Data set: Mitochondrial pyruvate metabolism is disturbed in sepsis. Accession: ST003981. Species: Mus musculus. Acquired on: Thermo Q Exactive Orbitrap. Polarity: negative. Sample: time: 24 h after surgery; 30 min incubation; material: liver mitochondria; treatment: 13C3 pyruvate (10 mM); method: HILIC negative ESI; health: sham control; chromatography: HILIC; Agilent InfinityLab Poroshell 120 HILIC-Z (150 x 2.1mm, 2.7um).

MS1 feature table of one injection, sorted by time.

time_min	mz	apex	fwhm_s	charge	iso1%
3.36	174.954	4.6e5	165	-	-
3.37	174.934	4.8e5	167	-	-
3.48	212.074	1.5e7	9	-	-
3.48	236.970	6.2e6	6	-	-
3.48	114.056	2.1e6	117	-	-
3.55	236.970	6.9e6	3	-	-
3.55	208.059	1.1e6	25	-	-
3.57	212.074	1.4e7	4	-	-
3.59	141.017	9.7e6	8	-	-
3.59	236.970	6.2e6	4	-	-
3.59	208.069	6.8e5	7	-	-
3.63	208.060	7.9e5	6	-	-
3.70	236.970	5.8e6	6	-	-
3.70	156.012	2.0e6	117	-	-
3.73	141.017	1.0e7	5	-	-
3.73	155.002	3.1e6	30	-	-
3.73	119.035	2.2e6	34	-	-
3.73	127.001	1.1e6	128	-	-
3.73	117.928	8.5e5	159	-	-
3.73	220.959	7.2e5	166	-	-
3.74	212.074	1.4e7	2	-	-
3.74	116.928	7.0e6	8	-	-
3.74	236.970	6.8e6	6	-	-
3.74	161.045	4.8e6	12	-	-
3.74	217.002	2.4e6	109	-	-
3.74	156.103	2.4e6	118	-	-
3.82	212.074	1.5e7	7	-	-
3.87	161.045	4.3e6	5	-	-
3.88	155.001	3.1e6	62	-	-
3.89	141.017	9.9e6	4	1	5
3.90	236.970	6.0e6	8	-	-
3.90	316.977	9.3e5	145	-	-
3.91	208.060	7.8e5	3	-	-
3.93	317.974	1.5e6	162	-	-
3.94	161.045	4.3e6	3	-	-
3.98	211.063	4.9e5	19	-	-
4.10	156.012	2.0e6	60	-	-
4.10	211.063	6.7e5	7	-	-
4.12	209.069	6.4e5	8	-	-
4.13	234.975	1.4e7	5	-	-
4.13	236.970	5.5e6	13	-	-
4.13	161.045	4.5e6	13	-	-
4.17	211.063	8.3e5	5	-	-
4.19	161.045	4.5e6	64	-	-
4.19	79.957	3.2e6	3	-	-
4.19	79.956	5.4e5	12	-	-
4.20	235.973	1.5e7	8	-	-
4.20	234.975	1.4e7	8	-	-
4.23	211.063	9.8e5	3	-	-
4.24	79.957	4.0e6	4	-	-
4.28	211.063	1.2e6	4	-	-
4.33	156.103	2.7e6	34	-	-
4.33	114.056	2.1e6	39	-	-
4.39	119.035	2.1e6	54	-	-
4.39	94.030	1.6e6	61	-	-
4.40	307.988	7.9e6	14	-	-
4.40	236.970	4.9e6	6	-	-
4.40	290.066	4.7e6	23	-	-
4.43	267.072	1.2e6	59	-	-
4.45	208.069	2.7e6	17	-	-
4.47	236.970	4.4e6	28	-	-
4.47	156.103	2.7e6	9	-	-
4.48	211.063	1.5e6	11	-	-
4.49	140.108	1.3e6	111	-	-
4.52	211.063	1.5e6	2	-	-
4.53	208.072	1.6e6	3	-	-
4.61	87.045	2.7e6	175	-	-
4.63	211.063	1.8e6	7	-	-
4.69	79.957	6.4e6	18	-	-
4.70	166.087	1.7e6	37	-	-
4.70	141.019	6.9e5	55	-	-
4.71	75.009	1.3e6	32	-	-
4.72	87.045	2.5e6	9	-	-
4.72	114.056	2.1e6	17	-	-
4.76	385.022	2.9e6	94	-	-
4.77	115.920	1.3e6	13	-	-
4.78	208.144	5.1e5	3	-	-
4.80	101.024	2.5e6	7	-	-
4.80	114.056	2.0e6	3	-	-
4.81	87.045	2.7e6	7	-	-
4.84	131.035	1.3e6	13	-	-
4.85	307.988	1.4e7	27	-	-
4.85	234.975	8.7e6	8	-	-
4.85	89.024	9.8e5	3	-	-
4.87	209.062	2.7e6	59	-	-
4.88	156.012	1.8e6	5	-	-
4.88	93.972	6.5e5	8	-	-
4.89	79.957	1.1e7	12	-	-
4.90	235.972	8.2e6	5	-	-
4.90	211.063	3.1e6	6	1	5
4.90	114.056	2.2e6	8	-	-
4.90	94.030	1.4e6	15	-	-
4.91	113.024	1.9e6	7	-	-
4.91	156.012	1.7e6	6	-	-
4.91	140.108	1.4e6	7	-	-
4.92	119.035	1.6e6	4	-	-
4.92	222.043	6.4e5	56	-	-
4.92	211.071	5.5e5	21	-	-
4.93	206.049	7.3e5	53	-	-
4.93	417.120	6.7e5	11	-	-
4.94	103.040	1.1e6	5	-	-
4.94	207.985	7.1e5	12	-	-
4.94	208.143	6.2e5	6	-	-
4.94	208.079	5.4e5	9	-	-
4.95	210.068	7.2e6	28	-	-
4.95	208.072	2.1e6	10	1	19
4.95	155.001	1.6e6	10	-	-
4.96	209.064	4.8e6	50	-	-
4.96	211.063	2.7e6	2	-	-
4.96	101.024	2.4e6	5	-	-
4.96	121.029	1.2e6	11	-	-
4.96	115.040	1.1e6	5	-	-
4.96	143.035	9.3e5	8	-	-
4.96	208.033	8.6e5	16	-	-
4.97	75.009	1.4e6	9	-	-
4.97	93.972	7.3e5	5	-	-
4.99	308.992	9.8e5	56	-	-
4.99	440.121	9.3e5	63	-	-
5.00	79.957	1.3e7	2	-	-
5.00	208.034	7.3e5	3	-	-
5.01	235.973	8.0e6	8	-	-
5.01	87.045	2.9e6	5	-	-
5.01	119.035	1.8e6	3	-	-
5.01	90.019	1.2e6	3	-	-
5.01	99.009	9.9e5	66	-	-
5.01	208.077	7.2e5	4	-	-
5.02	156.012	1.7e6	2	-	-
5.02	208.075	8.8e5	21	-	-
5.03	211.063	2.9e6	5	-	-
5.04	419.131	7.5e6	52	-	-
5.04	210.068	7.3e6	40	-	-
5.04	89.024	1.1e6	8	-	-
5.04	616.330	7.1e5	61	-	-
5.05	683.125	1.1e6	52	1	39
5.05	208.143	7.4e5	9	-	-
5.06	308.988	1.7e6	60	-	-
5.06	309.984	6.6e5	61	-	-
5.07	546.288	6.2e6	49	1	26
5.08	439.117	5.6e6	80	-	-
5.08	141.017	4.8e6	3	-	-
5.08	101.024	2.5e6	3	-	-
5.08	113.024	2.0e6	7	-	-
5.08	119.035	1.8e6	6	-	-
5.08	156.012	1.7e6	3	-	-
5.08	140.108	1.4e6	6	-	-
5.08	122.025	1.3e6	15	-	-
5.08	420.134	1.2e6	50	-	-
5.08	90.019	1.2e6	9	-	-
5.08	143.035	8.3e5	5	-	-
5.08	93.972	6.8e5	3	-	-
5.08	81.953	5.1e5	5	-	-
5.09	79.957	1.3e7	7	-	-
5.09	115.040	1.2e6	6	-	-
5.09	305.994	8.9e5	68	1	17
5.10	548.283	6.0e5	49	-	-
5.11	418.138	1.3e7	54	1	12
5.11	234.975	8.0e6	2	-	-
5.11	208.056	1.4e6	6	-	-
5.11	211.071	6.3e5	13	-	-
5.12	113.024	1.7e6	7	-	-
5.12	156.012	1.7e6	5	-	-
5.12	94.030	1.2e6	6	-	-
5.12	115.920	1.1e6	15	-	-
5.13	101.024	2.1e6	3	-	-
5.13	75.009	1.3e6	9	-	-
5.13	441.113	5.2e5	65	-	-
5.14	417.120	7.2e5	6	-	-
5.15	234.975	7.6e6	6	-	-
5.15	208.095	9.2e5	7	-	-
5.16	208.143	6.6e5	5	-	-
5.17	79.957	1.2e7	9	-	-
5.18	140.108	1.4e6	5	-	-
5.18	208.078	5.1e5	4	-	-
5.19	208.052	8.9e5	3	-	-
5.19	682.127	8.7e5	53	-	-
5.20	115.040	1.2e6	6	-	-
5.21	156.103	3.4e6	41	-	-
5.21	119.035	2.1e6	11	1	6
5.21	156.012	1.8e6	5	1	6
5.21	155.001	1.7e6	3	-	-
5.21	140.108	1.6e6	9	-	-
5.21	366.052	4.8e5	87	-	-
5.22	101.024	2.3e6	6	-	-
5.22	90.019	1.2e6	2	-	-
5.23	235.973	7.6e6	9	-	-
5.23	166.087	1.4e6	32	-	-
5.23	211.071	5.8e5	30	-	-
5.24	131.035	1.5e6	26	-	-
5.24	143.035	1.0e6	20	-	-
5.26	323.983	5.9e5	54	-	-
5.27	235.973	7.4e6	6	-	-
5.27	208.141	4.9e5	3	-	-
5.28	207.985	6.4e5	20	-	-
5.29	79.957	1.2e7	5	-	-
5.29	234.975	8.0e6	9	-	-
5.29	236.970	3.3e6	43	-	-
5.29	87.045	2.9e6	7	-	-
5.30	156.012	2.0e6	6	1	7
5.30	306.040	1.7e6	71	-	-
5.30	122.025	1.4e6	7	-	-
